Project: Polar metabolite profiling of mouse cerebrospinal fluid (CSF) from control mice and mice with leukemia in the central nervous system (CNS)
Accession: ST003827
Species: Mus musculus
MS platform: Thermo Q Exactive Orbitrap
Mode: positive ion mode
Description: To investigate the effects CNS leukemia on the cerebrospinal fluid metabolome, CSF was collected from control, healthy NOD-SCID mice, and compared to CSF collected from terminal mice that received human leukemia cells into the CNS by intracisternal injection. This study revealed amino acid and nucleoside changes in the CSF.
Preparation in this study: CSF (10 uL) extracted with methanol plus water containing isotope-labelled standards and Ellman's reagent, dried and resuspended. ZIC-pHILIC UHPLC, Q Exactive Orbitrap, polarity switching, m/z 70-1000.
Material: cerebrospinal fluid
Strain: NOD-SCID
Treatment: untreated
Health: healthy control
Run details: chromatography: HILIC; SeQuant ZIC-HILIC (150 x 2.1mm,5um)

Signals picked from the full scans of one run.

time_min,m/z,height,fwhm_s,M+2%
7.17,227.102,3.2e6,13,-
7.17,124.087,2.8e6,19,-
7.20,189.087,5.0e7,8,-
7.20,130.050,2.1e7,8,-
7.20,172.060,1.1e7,13,-
7.20,245.076,9.7e6,11,-
7.20,234.144,2.6e6,8,-
7.23,139.050,5.1e7,8,-
7.23,118.086,2.0e7,21,-
7.23,124.100,1.6e7,16,-
7.23,257.076,1.0e7,13,-
7.23,127.050,7.4e6,8,-
7.23,201.087,6.0e6,13,-
7.23,317.086,5.6e6,10,-
7.23,260.076,5.3e6,8,-
7.23,154.050,5.3e6,10,-
7.23,276.071,4.2e6,10,-
7.23,218.113,4.1e6,6,-
7.23,227.066,3.9e6,11,-
7.23,84.044,3.4e6,21,-
7.23,190.107,3.3e6,11,-
7.23,121.039,3.2e6,8,-
7.23,290.086,3.1e6,8,-
7.23,77.091,3.1e6,16,-
7.23,192.050,3.1e6,8,-
7.23,273.071,2.7e6,10,-
7.23,230.065,2.7e6,10,-
7.23,590.052,2.7e6,6,-
7.25,157.061,9.2e7,8,1
7.25,275.087,1.6e7,17,-
7.25,213.087,4.7e6,21,-
7.25,315.070,3.9e6,11,-
7.25,194.048,3.8e6,10,-
7.25,214.071,3.4e6,13,-
7.25,302.086,3.0e6,13,-
7.25,190.071,2.8e6,16,-
7.25,72.081,2.6e6,19,-
7.28,120.065,1.0e8,19,1
7.28,217.081,8.1e6,11,-
7.28,272.076,4.5e6,13,-
7.30,122.084,1.1e8,10,-
7.30,74.096,4.1e7,29,-
7.33,155.045,4.1e6,14,-
7.36,116.070,2.0e7,17,-
7.36,229.081,6.4e6,17,-
7.36,173.055,5.7e6,19,-
7.36,75.075,4.7e6,14,-
7.36,121.081,4.3e6,17,-
7.36,215.066,3.2e6,19,-
7.44,247.092,2.7e7,17,2
7.44,202.071,8.7e6,29,-
7.44,241.154,3.5e6,27,-
7.44,384.152,2.5e6,13,-
7.46,189.123,4.0e6,16,-
7.52,263.075,5.0e7,24,-
7.52,106.086,3.2e7,6,-
7.52,122.081,1.7e7,8,-
7.52,192.086,9.0e6,25,-
7.52,150.076,5.5e6,30,-
7.52,233.113,4.8e6,33,-
7.52,151.086,3.3e6,25,-
7.54,184.060,6.3e7,19,1
7.54,245.065,1.5e7,21,1
7.54,308.133,1.5e7,24,-
7.54,256.092,7.9e6,21,-
7.54,165.054,5.0e6,14,-
7.54,115.039,3.0e6,19,-
7.57,182.081,2.2e7,14,-
7.57,192.108,2.1e7,14,-
7.57,174.085,4.3e6,14,-
7.60,136.076,4.6e6,14,-
7.60,145.099,4.1e6,16,-
7.62,106.086,5.9e7,6,-
7.62,74.096,4.2e7,14,-
7.62,187.071,2.1e7,29,1
7.62,169.060,3.2e6,32,-
7.62,229.154,2.9e6,22,-
7.65,146.081,4.6e6,17,-
7.70,189.087,6.9e7,17,1
7.70,171.076,1.2e7,17,-
7.70,217.081,8.6e6,30,-
7.70,153.066,4.1e6,17,-
7.73,88.076,4.7e6,35,-
7.73,75.100,2.7e6,111,-
7.76,161.092,1.4e7,18,-
7.83,162.112,1.1e8,18,-
7.83,143.034,2.5e6,19,-
7.91,201.087,9.4e6,25,-
7.91,278.086,4.7e6,40,-
7.91,139.123,3.9e6,181,-
7.91,146.117,2.6e6,19,-
7.94,74.096,4.2e7,29,-
7.94,219.097,2.8e7,21,-
7.94,104.107,2.4e7,6,-
7.97,252.107,3.7e6,67,-
8.02,104.107,1.0e8,6,-
8.02,175.107,1.5e7,19,-
8.02,243.097,3.7e6,19,-
8.13,274.103,8.6e6,29,-
8.15,156.029,3.6e6,32,-
